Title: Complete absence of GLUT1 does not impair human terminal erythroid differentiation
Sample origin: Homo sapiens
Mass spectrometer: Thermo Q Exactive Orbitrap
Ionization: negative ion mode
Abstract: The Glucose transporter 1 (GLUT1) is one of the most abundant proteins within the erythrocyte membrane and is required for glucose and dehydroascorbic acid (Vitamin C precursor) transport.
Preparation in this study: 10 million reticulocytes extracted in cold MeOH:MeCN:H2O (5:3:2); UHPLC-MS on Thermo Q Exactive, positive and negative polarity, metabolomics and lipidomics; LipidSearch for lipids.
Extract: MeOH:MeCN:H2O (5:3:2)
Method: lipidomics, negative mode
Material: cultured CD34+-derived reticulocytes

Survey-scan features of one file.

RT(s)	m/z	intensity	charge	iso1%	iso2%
3	149.0458	1.1e4	-	-	-
4	1178.1788	1.2e4	-	-	-
4	291.1465	8.2e3	-	-	-
4	150.0742	1.1e4	-	-	-
4	178.0866	8.7e3	-	-	-
4	251.1289	1.1e4	-	-	-
4	197.0816	1.1e4	-	-	-
4	1159.1664	1.0e4	-	-	-
5	257.1401	9.1e3	-	-	-
5	201.8584	9.1e3	-	-	-
5	141.0543	9.9e3	-	-	-
5	130.0497	9.2e3	-	-	-
6	162.0187	1.0e4	-	-	-
6	222.9518	1.0e4	-	-	-
7	141.0542	1.1e4	-	-	-
7	268.1666	9.6e3	-	-	-
7	225.1493	9.6e3	-	-	-
7	149.0458	9.1e3	-	-	-
7	393.9624	8.6e3	-	-	-
7	594.1229	1.1e4	-	-	-
7	204.0773	1.1e4	-	-	-
7	159.0139	1.0e4	-	-	-
7	265.1558	9.5e3	-	-	-
8	187.0870	1.1e4	-	-	-
8	219.0882	1.0e4	-	-	-
8	299.0266	1.0e4	-	-	-
8	258.1357	9.8e3	-	-	-
8	288.1817	9.2e3	-	-	-
8	158.0714	1.1e4	-	-	-
8	209.1039	1.1e4	-	-	-
8	243.8240	9.3e3	-	-	-
9	190.0615	9.1e3	-	-	-
9	227.0931	8.9e3	-	-	-
9	167.0897	8.1e3	-	-	-
9	187.1080	8.8e3	-	-	-
10	164.0204	1.2e4	-	-	-
10	141.0546	1.2e4	-	-	-
10	183.0661	1.1e4	-	-	-
10	218.9579	9.7e3	-	-	-
10	257.1401	9.6e3	-	-	-
10	222.9520	9.2e3	-	-	-
10	214.1083	8.9e3	-	-	-
10	230.1044	1.0e4	-	-	-
10	214.8460	1.0e4	-	-	-
10	182.1179	9.5e3	-	-	-
10	215.1397	8.8e3	-	-	-
10	192.1023	8.3e3	-	-	-
11	200.0824	1.0e4	-	-	-
11	204.1236	8.7e3	-	-	-
11	153.0911	1.1e4	-	-	-
11	282.1459	1.1e4	-	-	-
11	184.1165	8.5e3	-	-	-
11	256.1201	8.3e3	-	-	-
18	439.0533	1.6e5	-	-	-
18	194.9459	1.4e5	-	-	-
20	127.0000	1.3e5	-	-	-
21	227.1007	1.4e5	-	-	-
21	549.9528	1.2e5	-	-	-
22	145.0970	1.4e5	-	-	-
22	221.0663	9.1e4	-	-	-
22	141.0520	8.7e4	-	-	-
23	344.8926	4.7e4	-	-	-
23	322.0690	8.0e4	-	-	-
23	315.0988	6.1e4	-	-	-
23	265.9553	5.4e4	-	-	-
23	365.0315	5.2e4	-	-	-
23	206.0928	4.4e4	-	-	-
23	198.9171	4.3e4	-	-	-
23	152.8825	4.2e4	-	-	-
23	217.1088	3.9e4	-	-	-
23	280.4504	3.6e4	-	-	-
24	249.1131	1.2e5	-	-	-
24	211.1333	5.9e4	-	-	-
24	155.0815	5.1e4	-	-	-
24	194.0928	5.0e4	-	-	-
24	248.1404	4.7e4	-	-	-
24	154.0611	4.7e4	-	-	-
24	208.1086	4.6e4	-	-	-
24	148.0504	4.5e4	-	-	-
24	188.0821	4.0e4	-	-	-
24	159.9746	4.8e4	-	-	-
24	194.0452	4.3e4	-	-	-
24	530.0063	3.6e4	-	-	-
24	277.0330	3.3e4	-	-	-
25	211.9287	9.2e4	-	-	-
25	335.0895	8.6e4	-	-	-
25	311.0446	4.9e4	-	-	-
25	565.0474	2.6e4	-	-	-
25	132.8665	2.3e4	-	-	-
26	223.0753	7.7e4	-	-	-
26	269.0812	5.7e4	-	-	-
26	220.1087	4.1e4	-	-	-
26	205.1088	4.0e4	-	-	-
26	611.1446	2.4e4	-	-	-
26	152.0343	6.7e4	-	-	-
26	195.1132	6.0e4	-	-	-
26	197.1289	4.1e4	-	-	-
26	239.1283	1.9e4	-	-	-
27	136.0392	1.1e5	-	-	-
27	129.0908	1.0e5	-	-	-
27	126.0548	3.0e4	-	-	-
27	158.9380	1.3e5	-	-	-
27	192.9579	6.3e4	-	-	-
27	312.1142	4.1e4	-	-	-
27	501.3045	2.8e4	-	-	-
27	235.1197	2.3e4	-	-	-
28	354.0614	6.0e4	-	-	-
28	399.9797	4.4e4	-	-	-
28	253.1444	4.3e4	-	-	-
28	269.0880	3.4e4	-	-	-
28	212.9270	3.1e4	-	-	-
28	347.0596	2.0e4	-	-	-
28	237.1491	8.7e4	-	-	-
28	209.1541	5.2e4	-	-	-
28	237.1124	2.8e4	-	-	-
28	272.0890	1.8e4	-	-	-
28	299.0063	6.9e4	-	-	-
28	215.1104	4.5e4	-	-	-
28	180.9226	3.1e4	-	-	-
28	166.0394	3.1e4	-	-	-
29	303.1215	1.6e5	-	-	-
29	149.0084	1.4e5	-	-	-
29	151.0389	4.8e4	-	-	-
29	243.0999	4.7e4	-	-	-
29	279.0769	4.0e4	-	-	-
29	341.0768	3.3e4	-	-	-
29	241.1444	3.3e4	-	-	-
29	149.0961	2.4e4	-	-	-
29	178.9772	2.4e4	-	-	-
29	167.0368	2.2e4	-	-	-
29	169.0609	2.1e4	-	-	-
29	565.0478	1.8e4	-	-	-
29	442.0170	1.5e4	-	-	-
30	283.0286	9.4e4	1	17	-
30	317.9765	7.2e4	-	-	-
30	152.0818	2.9e4	-	-	-
30	141.0247	2.2e4	-	-	-
30	174.0010	2.2e4	-	-	-
30	211.1699	2.0e4	-	-	-
30	246.1011	1.6e4	-	-	-
30	138.0184	3.1e4	-	-	-
30	133.0394	2.6e4	-	-	-
30	263.1289	1.9e4	-	-	-
30	177.0912	3.3e4	-	-	-
30	628.3471	2.8e4	-	-	-
31	269.1759	8.8e4	-	-	-
31	257.2396	1.8e4	-	-	-
31	327.1815	1.1e5	-	-	-
31	168.0017	7.1e4	-	-	-
31	235.1336	4.2e4	-	-	-
31	182.9205	2.2e4	-	-	-
32	281.1758	3.0e4	-	-	-
32	194.9549	2.5e4	-	-	-
32	287.1289	3.3e4	-	-	-
32	242.0514	3.1e4	-	-	-
32	226.1194	1.7e4	-	-	-
33	176.9801	5.3e4	-	-	-
33	316.9788	5.2e4	-	-	-
33	267.1238	4.6e4	-	-	-
33	198.0878	1.8e4	-	-	-
33	150.0008	1.6e4	-	-	-
33	149.0597	1.5e4	-	-	-
33	162.8924	1.2e5	-	-	-
33	329.2334	7.7e4	-	-	-
33	210.9308	5.5e4	-	-	-
33	337.2361	1.5e4	-	-	-
33	156.9802	1.5e4	-	-	-
33	343.1300	1.4e4	-	-	-
33	371.0661	1.3e4	-	-	-
33	221.1040	1.3e4	-	-	-
33	436.2056	1.2e4	-	-	-
33	378.2415	1.2e4	-	-	-
34	329.1429	1.2e5	1	20	-
34	367.1052	5.3e4	-	-	-
34	164.8944	5.0e4	-	-	-
34	366.1087	1.7e4	-	-	-
34	171.0766	1.6e4	-	-	-
34	285.0261	1.5e4	-	-	-
34	153.0909	2.0e4	-	-	-
35	279.1601	3.9e4	-	-	-
35	215.1647	1.8e4	-	-	-
35	178.0613	1.8e4	-	-	-
35	745.1385	1.3e4	-	-	-
35	240.8705	1.5e4	-	-	-
35	301.1444	1.4e4	-	-	-
35	307.1552	3.5e4	-	-	-
36	294.1791	1.7e4	-	-	-
36	215.1283	1.1e4	-	-	-
37	191.1070	2.1e4	-	-	-
37	221.1906	1.6e4	-	-	-
37	241.1443	1.5e4	-	-	-
37	132.9223	1.4e4	-	-	-
37	284.0302	1.4e4	-	-	-
37	160.8916	8.0e4	-	-	-
37	205.1591	2.5e4	-	-	-
37	263.1654	1.5e4	-	-	-
37	159.8928	7.8e4	-	-	-
37	265.1808	7.1e4	-	-	-
37	277.1445	6.2e4	1	17	-
37	271.1090	4.1e4	-	-	-
